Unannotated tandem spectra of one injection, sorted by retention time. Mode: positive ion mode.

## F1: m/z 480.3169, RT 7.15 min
#peak_mz;int [%]
341.3021;3
340.2985;26
339.2953;100
309.3040;4
308.2999;18
265.2566;3
247.2445;1
216.0669;2
198.0562;1
173.0240;3
155.0132;3
149.1353;1
135.1189;2
121.1030;2
109.1028;2
98.9861;2
97.1033;2
95.0871;2
83.0877;2

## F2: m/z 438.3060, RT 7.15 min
#peak_mz;int [%]
438.3060;11
421.2968;1
420.2954;5
365.2735;1
364.2671;6
285.3024;3
284.2999;22
268.2943;2
267.2918;22
266.2890;100
155.0138;6
98.9861;2
84.0831;2

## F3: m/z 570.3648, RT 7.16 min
#peak_mz;int [%]
570.3649;24
553.3546;2
552.3560;4
475.2238;3
389.3067;1
258.1145;4
242.2881;2
185.0790;5
184.0768;100
184.0262;1
125.0025;6
105.1126;2
104.1089;19
86.0983;4

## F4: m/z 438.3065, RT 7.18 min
#peak_mz;int [%]
438.3050;10
436.3493;2
421.3004;3
420.2946;4
364.2686;10
337.2827;2
285.3081;4
284.2988;21
268.2960;2
267.2933;23
266.2885;100
184.0750;2
155.0143;8
104.1098;2
98.9860;6
95.0883;3

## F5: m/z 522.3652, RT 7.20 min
#peak_mz;int [%]
522.3652;23
505.3572;1
504.3541;5
340.3000;1
339.2962;5
258.1152;3
185.0800;7
184.0768;100
125.0021;6
105.1121;1
104.1090;22
86.0984;4

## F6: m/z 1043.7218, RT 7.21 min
#peak_mz;int [%]
1043.7202;13
625.4686;1
544.3491;1
536.3812;2
524.3712;5
523.3680;29
522.3651;100
505.3578;1
504.3547;4
184.0767;15
104.1092;9

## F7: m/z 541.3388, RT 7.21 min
#peak_mz;int [%]
541.3373;5
539.3204;3
512.3003;1
511.8026;3
505.3596;2
504.3517;8
504.2863;2
487.2779;2
486.2766;16
486.2129;1
485.2728;100
475.2221;4
445.2800;1
441.2453;3
372.1960;1
342.6619;1
340.2988;3
340.2292;1
339.2956;17
339.2304;2
242.2871;2
240.1029;2
212.0568;2
184.0770;4
164.9956;2
146.9842;16
105.1122;3
104.1090;44
95.0865;1
86.0981;4

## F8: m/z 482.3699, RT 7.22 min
#peak_mz;int [%]
482.3672;7
480.3538;20
341.3003;1
340.2982;18
339.2952;100
309.3055;3
308.3010;18
265.2557;2
247.2466;1
240.1039;4
216.0651;2
185.0792;3
184.0767;30
181.0292;6
173.0235;2
166.0643;1
155.0148;4
149.1316;1
135.1199;2
125.0024;12
123.1207;1
121.1046;3
109.1044;1
105.1138;2
104.1094;20
98.9871;3
97.1031;1
95.0863;2
86.0983;5
83.0863;1
81.0719;1

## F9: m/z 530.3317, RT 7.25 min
#peak_mz;int [%]
530.3280;2
512.3251;2
391.3135;6
390.3136;19
389.3115;100
387.2956;2
359.3186;5
358.3163;22
315.2746;4
217.1996;2
216.0708;9
215.1813;2
203.1811;2
187.1535;2
183.1205;2
173.0235;5
163.1510;2
161.1365;3
159.1217;2
157.1056;2
149.0967;2
145.0998;3
142.0264;2
135.1190;4
133.1043;6
131.0873;3
121.1003;2
119.0877;3
117.0716;3
109.1015;2
107.0860;3
98.9882;4
95.0875;4
93.0724;6
81.0722;2
79.0569;3

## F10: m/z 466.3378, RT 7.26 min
#peak_mz;int [%]
328.2993;16
327.2940;100
325.3189;3
297.2969;3
296.2990;11
292.3026;5
173.0238;12
155.0104;10
142.0283;6
124.0199;4
98.9861;14
97.1041;4
95.0833;3

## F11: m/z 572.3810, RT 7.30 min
#peak_mz;int [%]
572.3809;31
555.3754;2
554.3695;4
389.3136;1
258.1155;4
185.0791;6
184.0766;100
125.0020;5
104.1094;22
86.0990;2

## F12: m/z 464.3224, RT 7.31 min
#peak_mz;int [%]
464.3251;18
446.3168;5
391.2848;1
390.2804;8
327.2939;5
312.3282;1
311.3214;6
310.3172;26
296.3030;2
293.3079;22
292.3050;100
173.0247;3
155.0140;11
142.0297;2
121.1041;1
109.1027;1
98.9857;7
97.1029;1
95.0912;2
93.0727;2
84.0853;2
83.0882;1

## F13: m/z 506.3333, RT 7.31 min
#peak_mz;int [%]
501.2368;2
492.3506;6
367.3182;4
366.3147;23
365.3107;71
365.2488;2
339.2933;4
335.3187;7
334.3170;10
327.2957;3
292.3109;2
291.2745;5
258.1148;3
216.0648;2
185.0813;3
184.0767;100
173.0244;4
161.1344;2
155.0137;5
125.0034;7
123.1174;2
121.1058;3
109.1041;3
104.1089;24
98.9836;2
95.0877;4
86.0965;2
83.0887;2
81.0719;3

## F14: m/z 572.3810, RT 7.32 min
#peak_mz;int [%]
572.3823;20
554.3698;7
184.0766;100
104.1089;31

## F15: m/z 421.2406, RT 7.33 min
#peak_mz;int [%]
421.2373;44
419.1897;100
365.1090;8
353.2003;13
321.1489;32
285.1120;9
221.0615;10
203.0538;8
185.0499;6
156.0806;6
155.0136;5
149.0155;6
146.9855;21

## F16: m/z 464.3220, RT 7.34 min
#peak_mz;int [%]
464.3159;12
446.3278;5
390.2823;8
353.2057;5
310.3150;23
293.3090;29
292.3049;100
155.0123;5

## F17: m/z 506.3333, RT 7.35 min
#peak_mz;int [%]
492.3546;5
366.3143;2
365.3125;4
334.3188;1
328.3040;1
327.2957;3
258.1136;4
240.1023;1
185.0790;3
184.0768;100
181.0309;1
125.0014;11
105.1121;2
104.1092;43
86.0992;5

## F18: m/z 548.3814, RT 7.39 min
#peak_mz;int [%]
548.3809;22
530.3741;3
365.3144;2
258.1137;3
185.0795;8
184.0768;100
166.0662;1
125.0020;7
105.1121;1
104.1087;23
86.0983;4

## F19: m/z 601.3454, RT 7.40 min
#peak_mz;int [%]
421.2802;2
343.3188;3
342.3156;27
341.3124;100
335.0808;3
317.0694;2
267.2742;2
261.0411;3
173.0241;4
155.0132;12
109.1035;1
98.9861;2

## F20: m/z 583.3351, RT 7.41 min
#peak_mz;int [%]
558.0308;6
421.2829;6
342.3178;7
341.3124;42
317.0732;6
267.2737;10
165.1664;3
156.0165;8
155.0135;100
123.1188;4
109.1031;5
98.9865;10
95.0887;4
85.1041;3

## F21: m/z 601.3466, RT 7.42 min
#peak_mz;int [%]
429.3235;2
421.2873;2
343.3181;3
342.3155;23
341.3119;100
335.0796;2
317.0680;1
301.1418;1
267.2733;3
261.0424;3
173.0238;4
155.0140;12
111.1169;1
109.0276;1
98.9869;3
97.1040;1

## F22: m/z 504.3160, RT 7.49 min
#peak_mz;int [%]
504.3182;7
496.2505;2
495.2491;5
477.2388;5
463.2641;2
462.2749;12
461.2708;43
364.2913;2
363.2911;3
343.3162;3
342.3140;25
341.3119;100
308.9483;4
285.2830;6
270.9336;2
267.2700;3
228.9847;3
195.0074;4
190.9693;2
184.0780;2
164.0118;29
146.0014;4
138.9785;2
120.9678;32
99.1196;2

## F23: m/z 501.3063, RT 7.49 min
#peak_mz;int [%]
495.2514;7
477.2368;6
462.2742;6
461.2726;30
363.2959;3
342.3170;15
341.3122;100
308.9503;6
290.9510;3
285.2839;11
267.2766;3
228.9803;3
195.0055;4
184.0768;5
176.9960;4
164.0126;28
155.1848;3
146.0002;3
133.0894;4
120.9681;31
109.1032;3
97.1016;5
89.0594;4

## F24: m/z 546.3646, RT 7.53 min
#peak_mz;int [%]
546.3656;39
543.8550;3
543.3575;4
514.3187;1
513.8123;1
506.3701;1
495.2474;1
489.2895;3
488.2943;24
487.2901;80
373.2023;3
364.0317;2
363.2959;3
343.3193;2
342.3162;28
341.3129;95
322.9666;1
303.2964;2
285.2865;4
267.2722;2
241.1088;1
240.1038;10
212.0590;2
184.0780;5
164.9962;5
147.9882;3
146.9846;100
109.1031;2
104.1091;7
95.0890;2
86.0987;7
85.1043;2
71.0874;2

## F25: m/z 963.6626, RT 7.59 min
#peak_mz;int [%]
484.3413;4
483.3386;27
482.3356;100
465.3278;6
464.3248;20
422.2846;2
421.2814;7
343.3196;2
342.3166;14
341.3135;61
310.3180;4
216.0680;4
198.0578;1

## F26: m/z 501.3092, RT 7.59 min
#peak_mz;int [%]
496.2516;4
495.2509;17
479.2514;1
478.2442;7
477.2391;25
462.2761;17
461.2740;100
459.2292;2
444.2691;2
443.2642;13
439.2215;1
421.2102;2
382.9875;2
381.3069;6
364.9774;7
363.3000;1
359.2500;1
346.9732;2
342.3167;10
341.3131;47
341.2484;2
326.9608;4
308.9529;16
290.9421;3
270.9337;3
252.9254;2
246.9951;3
228.9830;6
210.9726;3
195.0084;12
192.9624;1
190.9688;3
172.9554;3
154.9467;2
136.9342;3
120.9696;4

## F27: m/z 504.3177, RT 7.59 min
#peak_mz;int [%]
504.3176;11
496.2574;3
495.2526;9
478.2437;5
477.2414;16
463.2798;3
462.2777;28
461.2742;100
459.2309;2
444.2675;3
443.2632;11
439.2126;1
382.3101;1
381.3065;5
364.9794;5
363.2990;2
343.3200;2
342.3172;11
341.3133;38
341.2450;1
326.9625;2
308.9529;10
290.9373;2
270.9358;2
246.9935;1
228.9813;4
210.9741;4
195.0066;10
190.9662;2
176.9962;3
172.9560;3
164.0128;1
154.9451;2
146.0016;3
136.9330;2
120.9679;7

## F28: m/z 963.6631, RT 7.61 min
#peak_mz;int [%]
484.3418;4
483.3395;25
482.3361;100
465.3298;5
464.3252;22
422.2861;2
421.2827;7
343.3205;2
342.3171;17
341.3135;75
310.3171;5
216.0690;5
198.0583;1
155.0130;1

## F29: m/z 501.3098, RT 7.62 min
#peak_mz;int [%]
496.2614;2
495.2490;9
478.2456;4
478.2096;2
477.2411;13
463.2811;2
462.2783;17
461.2751;100
461.1558;2
459.2356;2
444.2670;4
443.2623;13
439.2248;3
421.2153;2
381.3062;5
364.9807;3
342.3145;6
341.3144;37
341.2611;2
326.9596;3
308.9496;5
270.9384;2
228.9817;3
210.9793;2
195.0075;10
176.9946;2
172.9569;2
164.0163;2
136.9344;2
120.9696;4

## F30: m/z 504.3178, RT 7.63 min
#peak_mz;int [%]
504.3205;9
495.2494;5
477.2354;3
463.2766;3
462.2789;24
461.2739;100
443.2656;13
381.3098;5
367.3265;7
363.2964;2
342.3121;10
341.3150;35
195.0068;11
146.0016;4
120.9677;9
97.1030;4
95.0904;3

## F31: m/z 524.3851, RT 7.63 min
#peak_mz;int [%]
524.3852;29
507.3775;2
506.3745;6
342.3182;1
341.3147;5
258.1171;3
185.0816;7
184.0784;100
125.0031;6
105.1131;1
104.1099;21
86.0991;3

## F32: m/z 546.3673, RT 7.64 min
#peak_mz;int [%]
546.3677;18
544.3604;1
543.8626;2
543.3596;3
514.3221;1
513.8239;2
507.3746;2
506.3736;5
506.3062;1
489.2994;4
488.2955;28
487.2922;100
477.2431;1
443.2652;2
342.3167;5
341.3138;16
240.1067;1
184.0779;2
146.9859;15
105.1128;2
104.1097;27
86.0990;4

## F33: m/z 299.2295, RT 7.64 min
#peak_mz;int [%]
258.0480;10
228.9820;20
216.9858;26
210.9743;10
198.9743;17
190.9679;19
185.0814;12
184.0776;100
181.0320;8
180.9632;15
172.9556;12
167.0509;8
163.0218;9
162.9490;13
154.9467;12
149.0169;15
139.0352;7
136.9321;11
131.0034;21
125.0025;17
118.9226;9
112.9932;11
104.1099;41
86.0984;8

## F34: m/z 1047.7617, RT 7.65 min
#peak_mz;int [%]
1047.7616;23
627.4875;1
538.4013;1
526.3907;5
525.3886;28
524.3853;100
506.3744;4
184.0783;10
104.1098;6

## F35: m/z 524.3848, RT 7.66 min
#peak_mz;int [%]
524.3848;26
507.3775;2
506.3735;5
342.3174;1
341.3142;5
258.1165;4
185.0812;7
184.0781;100
166.0671;1
125.0028;6
105.1128;1
104.1096;23
86.0988;4

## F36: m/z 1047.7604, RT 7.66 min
#peak_mz;int [%]
1047.7605;19
627.4854;1
538.3997;1
526.3903;5
525.3882;28
524.3848;100
507.3784;1
506.3739;4
184.0781;12
104.1097;6

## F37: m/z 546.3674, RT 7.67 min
#peak_mz;int [%]
546.3669;17
544.3610;1
543.8594;2
543.3588;3
514.3218;1
513.8217;2
507.3767;2
506.3749;5
506.3087;1
489.2973;4
488.2950;27
487.2919;100
477.2394;1
443.2649;2
342.3177;5
341.3141;18
216.9832;1
184.0779;6
146.9853;16
105.1117;2
104.1096;31
86.0992;4

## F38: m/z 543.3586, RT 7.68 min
#peak_mz;int [%]
543.3568;6
514.3264;2
513.8193;4
507.3751;2
506.3717;6
506.3077;2
495.2534;1
489.2975;1
488.2948;16
487.2915;100
477.2431;2
465.2386;1
443.2657;2
373.2076;1
342.3174;4
341.3141;18
240.1020;1
216.9838;2
212.0566;1
184.0783;4
164.9972;1
146.9856;13
105.1116;2
104.1094;35
86.0993;4

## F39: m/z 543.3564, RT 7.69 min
#peak_mz;int [%]
543.3546;5
514.3210;2
513.8172;4
507.3692;3
506.3709;7
506.2998;1
495.2450;1
489.2958;2
488.2940;16
487.2903;100
487.1555;1
484.2830;1
477.2399;1
465.2444;1
443.2670;2
373.2033;1
343.6677;1
342.3169;3
341.3121;16
258.0492;1
240.1047;2
184.0787;2
164.9972;1
146.9850;17
105.1142;2
104.1096;29
86.0975;3

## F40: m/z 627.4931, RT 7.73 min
#peak_mz;int [%]
377.2279;1
359.2173;2
331.2391;1
327.2476;2
326.2456;19
325.2420;100
323.2603;3
323.2388;3
322.7355;9
322.2332;22
303.1920;1
226.1375;1
217.1317;5

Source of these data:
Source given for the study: food metagenome
MS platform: maXis
Study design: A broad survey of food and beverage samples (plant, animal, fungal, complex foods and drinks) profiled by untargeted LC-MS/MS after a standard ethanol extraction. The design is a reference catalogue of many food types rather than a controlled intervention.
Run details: material: Custard; extract: ethanol-water (19:1); setting: solid material, frozen; method: C18 reverse phase UHPLC, ESI positive, Bruker maXis impact HD; food category: food_source_complex
Data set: GFOP - Food - Beverage - Data set 1
